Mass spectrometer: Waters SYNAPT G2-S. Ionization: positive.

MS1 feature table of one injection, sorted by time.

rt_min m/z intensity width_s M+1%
7.20 170.131 3.8e2 1 -
7.20 182.191 2.8e2 2 -
7.21 437.084 2.3e2 1 -
7.21 437.078 5.5e2 2 -
7.21 793.191 3.6e2 3 -
7.22 476.311 2.8e2 4 -
7.22 565.365 2.6e2 2 -
7.23 873.163 2.4e2 4 80
7.23 518.559 3.0e2 2 -
7.24 977.161 2.8e2 2 -
7.25 149.024 3.0e2 4 -
7.25 841.111 2.5e2 3 -
7.26 467.101 3.8e2 5 -
7.26 508.067 5.1e2 3 -
7.26 998.157 4.2e2 3 54
7.27 280.095 4.9e2 4 -
7.27 518.555 4.3e2 5 -
7.27 275.051 2.3e2 3 -
7.27 264.088 2.9e2 1 -
7.28 873.140 4.8e2 4 49
7.28 183.113 3.4e2 6 -
7.28 514.051 2.6e2 3 -
7.28 521.561 2.6e2 3 -
7.28 510.570 4.0e2 3 80
7.28 841.121 3.5e2 4 -
7.29 463.133 2.5e2 2 -
7.29 519.057 2.3e2 5 -
7.29 508.561 2.3e2 1 -
7.29 261.128 4.0e2 2 -
7.29 452.574 2.7e2 4 -
7.30 445.118 4.5e2 3 22
7.30 508.004 4.1e2 1 -
7.30 688.157 3.5e2 4 -
7.30 256.967 2.3e2 4 -
7.30 608.384 4.6e2 7 -
7.30 867.199 3.4e2 4 -
7.31 434.601 2.4e2 4 -
7.34 768.130 4.8e2 3 -
7.35 280.099 5.3e2 2 -
7.35 873.153 4.5e2 1 -
7.35 261.125 2.5e2 3 -
7.36 124.025 5.2e2 3 -
7.36 866.183 4.6e2 1 -
7.37 792.187 4.7e2 1 -
7.37 867.196 3.8e2 2 -
7.37 510.574 2.7e2 2 -
7.38 499.585 2.8e2 3 -
7.38 793.188 2.8e2 2 -
7.38 171.150 2.4e2 2 -
7.38 256.965 4.5e2 2 -
7.39 652.411 4.8e2 4 -
7.40 384.560 4.1e2 3 -
7.40 792.184 3.3e2 2 -
7.40 182.191 2.5e2 3 -
7.41 183.114 3.7e2 1 -
7.41 872.164 3.6e2 2 -
7.43 507.561 3.3e2 3 -
7.44 128.954 3.0e2 3 -
7.44 339.178 2.6e2 2 -
7.44 140.002 4.5e2 4 -
7.45 182.191 3.0e2 2 -
7.45 768.118 5.3e2 2 -
7.45 866.187 3.9e2 2 -
7.46 433.603 3.0e2 4 -
7.46 564.363 3.3e2 4 -
7.46 696.433 3.5e2 3 -
7.47 507.567 3.2e2 2 -
7.47 195.122 2.4e2 3 -
7.49 652.409 2.9e2 3 -
7.49 696.442 4.1e2 2 -
7.49 612.025 2.9e2 3 -
7.50 433.599 5.3e2 7 -
7.50 214.954 2.4e2 6 -
7.50 866.196 4.1e2 3 -
7.50 499.588 2.5e2 4 -
7.50 437.080 2.9e2 2 -
7.51 1006.831 2.6e2 2 -
7.51 873.157 2.3e2 2 -
7.51 150.114 3.5e2 5 -
7.52 740.465 2.9e2 4 -
7.52 111.092 2.4e2 8 -
7.53 976.184 2.9e2 3 -
7.53 768.124 5.3e2 5 -
7.53 187.145 3.1e2 4 -
7.56 866.197 3.2e2 9 -
7.57 124.026 4.6e2 5 -
7.57 465.129 2.5e2 2 -
7.57 434.102 2.5e2 6 -
7.57 561.211 2.5e2 6 -
7.58 171.150 2.6e2 8 -
7.58 170.129 2.5e2 5 -
7.59 436.576 3.9e2 2 -
7.60 105.034 3.0e2 4 -
7.61 183.114 3.4e2 2 -
7.61 171.148 3.0e2 1 -
7.62 464.130 3.0e2 1 -
7.63 157.975 2.8e2 1 -
7.63 102.969 2.2e2 5 -
7.63 384.565 2.6e2 1 -
7.64 976.183 2.7e2 1 -
